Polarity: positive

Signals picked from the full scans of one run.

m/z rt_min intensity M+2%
432.361 17.45 6.4e1 -
368.315 17.45 6.0e1 -
610.189 17.45 5.8e1 -
750.527 17.45 5.3e1 -
800.639 17.45 4.9e1 -
291.256 17.45 4.8e1 -
530.468 17.46 1.7e2 -
712.625 17.46 1.7e2 -
554.451 17.46 9.6e1 -
714.679 17.46 8.8e1 -
744.571 17.46 8.3e1 -
696.628 17.47 1.3e2 -
393.323 17.47 9.8e1 -
625.519 17.47 8.4e1 -
598.626 17.47 7.1e1 -
787.635 17.47 6.0e1 -
834.243 17.47 6.0e1 -
428.423 17.47 5.3e1 -
678.675 17.48 1.7e2 -
626.558 17.48 1.6e2 -
702.545 17.48 1.2e2 -
569.473 17.48 1.1e2 -
625.647 17.48 9.3e1 -
434.371 17.48 8.1e1 -
732.729 17.48 6.8e1 -
860.666 17.48 6.1e1 -
430.334 17.48 6.1e1 -
906.708 17.48 6.0e1 -
585.505 17.49 1.7e2 -
424.375 17.49 1.6e2 -
740.655 17.49 1.1e2 -
583.602 17.49 1.0e2 -
677.675 17.49 1.0e2 -
920.729 17.49 7.0e1 -
418.333 17.49 5.6e1 -
384.358 17.49 5.5e1 -
516.451 17.50 1.5e2 -
682.624 17.50 1.4e2 -
629.555 17.50 1.3e2 -
470.461 17.50 1.1e2 -
675.652 17.50 8.3e1 -
832.237 17.50 8.2e1 -
741.631 17.50 7.6e1 -
789.608 17.50 6.3e1 -
610.516 17.50 1.3e2 -
625.533 17.50 1.0e2 -
582.484 17.50 9.7e1 -
556.588 17.50 5.5e1 -
322.301 17.50 4.4e1 -
609.600 17.51 1.6e2 -
661.640 17.51 1.2e2 -
408.357 17.51 1.0e2 -
669.579 17.51 1.0e2 -
715.635 17.51 9.9e1 -
420.354 17.51 9.3e1 -
694.606 17.51 7.8e1 -
721.571 17.51 7.7e1 -
745.589 17.51 7.5e1 -
701.603 17.52 1.6e2 -
539.536 17.52 1.3e2 -
527.534 17.52 9.1e1 -
541.557 17.52 8.3e1 -
687.666 17.52 6.8e1 -
775.602 17.52 5.4e1 -
458.377 17.52 5.3e1 -
587.512 17.53 1.6e2 -
635.619 17.53 1.6e2 -
655.573 17.53 1.3e2 -
541.546 17.53 9.3e1 -
788.607 17.53 6.8e1 -
542.564 17.53 6.3e1 -
768.694 17.53 5.2e1 -
921.709 17.53 4.8e1 -
598.527 17.54 1.6e2 -
627.537 17.54 1.4e2 -
672.642 17.54 1.3e2 -
663.651 17.54 1.2e2 -
616.472 17.54 1.1e2 -
653.570 17.54 9.8e1 -
689.674 17.54 8.2e1 -
511.397 17.54 7.4e1 -
731.580 17.54 7.0e1 -
367.325 17.54 4.7e1 -
637.632 17.55 1.4e2 -
635.630 17.55 1.3e2 -
679.680 17.55 8.8e1 -
717.567 17.55 7.1e1 -
716.550 17.55 5.1e1 -
517.445 17.55 1.7e2 -
467.433 17.55 1.5e2 -
489.416 17.55 1.5e2 -
629.548 17.55 1.4e2 -
710.616 17.55 1.2e2 -
583.476 17.55 1.2e2 -
455.435 17.55 7.6e1 -
679.693 17.55 7.1e1 -
472.384 17.55 6.8e1 -
427.398 17.55 6.5e1 -
291.262 17.55 5.1e1 -
505.451 17.56 1.7e2 -
512.517 17.56 1.5e2 -
658.627 17.56 1.5e2 -
383.343 17.56 7.2e1 -
723.599 17.56 6.9e1 -
368.321 17.56 6.7e1 -
633.599 17.57 1.7e2 -
688.662 17.57 1.7e2 -
479.437 17.57 1.6e2 -
617.569 17.57 1.5e2 -
462.407 17.57 1.4e2 -
692.697 17.57 1.3e2 -
555.463 17.57 1.3e2 -
422.376 17.57 1.2e2 -
497.480 17.57 1.1e2 -
638.543 17.57 1.0e2 -
470.468 17.57 9.9e1 -
724.639 17.57 9.2e1 -
500.416 17.57 8.8e1 -
718.716 17.57 8.1e1 -
679.573 17.57 6.9e1 -
934.699 17.57 6.7e1 -
773.601 17.57 5.7e1 -
760.595 17.57 5.6e1 -
667.700 17.57 4.8e1 -
526.431 17.58 1.7e2 -
493.447 17.58 1.6e2 -
631.565 17.58 1.5e2 -
690.682 17.58 1.5e2 -
666.681 17.58 1.3e2 -
486.413 17.58 1.1e2 -
675.534 17.58 1.1e2 -
611.515 17.58 8.8e1 -
398.370 17.58 6.7e1 -
462.402 17.59 1.4e2 -
710.632 17.59 9.9e1 -
541.447 17.59 9.2e1 -
405.326 17.59 7.9e1 -
719.560 17.59 6.9e1 -
481.450 17.60 1.5e2 -
408.362 17.60 1.1e2 -
705.544 17.60 8.4e1 -
523.859 17.60 8.0e1 -
658.621 17.61 1.6e2 -
609.613 17.61 1.3e2 -
105.958 17.61 1.2e2 -
446.355 17.61 9.7e1 -
790.241 17.61 9.1e1 -
442.435 17.61 7.9e1 -
359.244 17.61 5.4e1 -
581.579 17.61 1.5e2 -
652.662 17.61 1.4e2 -
489.343 17.61 1.3e2 -
781.192 17.61 1.0e2 -
707.495 17.61 8.1e1 -
229.145 17.61 5.6e1 -
777.567 17.61 5.3e1 -
690.671 17.62 1.6e2 -
273.173 17.62 1.2e2 -
498.496 17.62 1.2e2 -
716.687 17.62 1.0e2 -
597.620 17.62 9.5e1 -
102.094 17.62 8.7e1 -
697.620 17.62 7.6e1 -
488.417 17.63 1.3e2 -
313.241 17.63 1.0e2 -
675.660 17.63 8.8e1 -
731.581 17.63 8.6e1 -
527.539 17.63 7.7e1 -
385.294 17.63 6.3e1 -
215.131 17.63 5.5e1 -
488.412 17.64 1.3e2 -
724.637 17.64 9.9e1 -
675.519 17.64 9.1e1 -
718.558 17.64 7.3e1 -
720.731 17.64 6.0e1 -
327.256 17.64 3.9e1 -
587.528 17.65 1.4e2 -
631.594 17.65 1.2e2 -
471.373 17.65 8.8e1 -
688.652 17.66 1.6e2 -
595.495 17.66 1.3e2 -
432.353 17.66 7.9e1 -
499.511 17.66 5.3e1 -
685.589 17.66 1.4e2 -
446.354 17.66 1.0e2 -
398.370 17.66 6.6e1 -
444.344 17.66 6.4e1 -
542.561 17.66 5.1e1 -
539.528 17.67 1.7e2 -
653.546 17.67 1.1e2 -
736.633 17.67 7.5e1 -
906.740 17.67 7.1e1 -
457.363 17.67 6.5e1 -
467.428 17.68 1.4e2 -
408.357 17.68 1.1e2 -
710.642 17.68 9.7e1 -
697.605 17.68 8.8e1 -
761.584 17.68 6.5e1 -
458.373 17.68 6.4e1 -
597.501 17.69 1.6e2 -
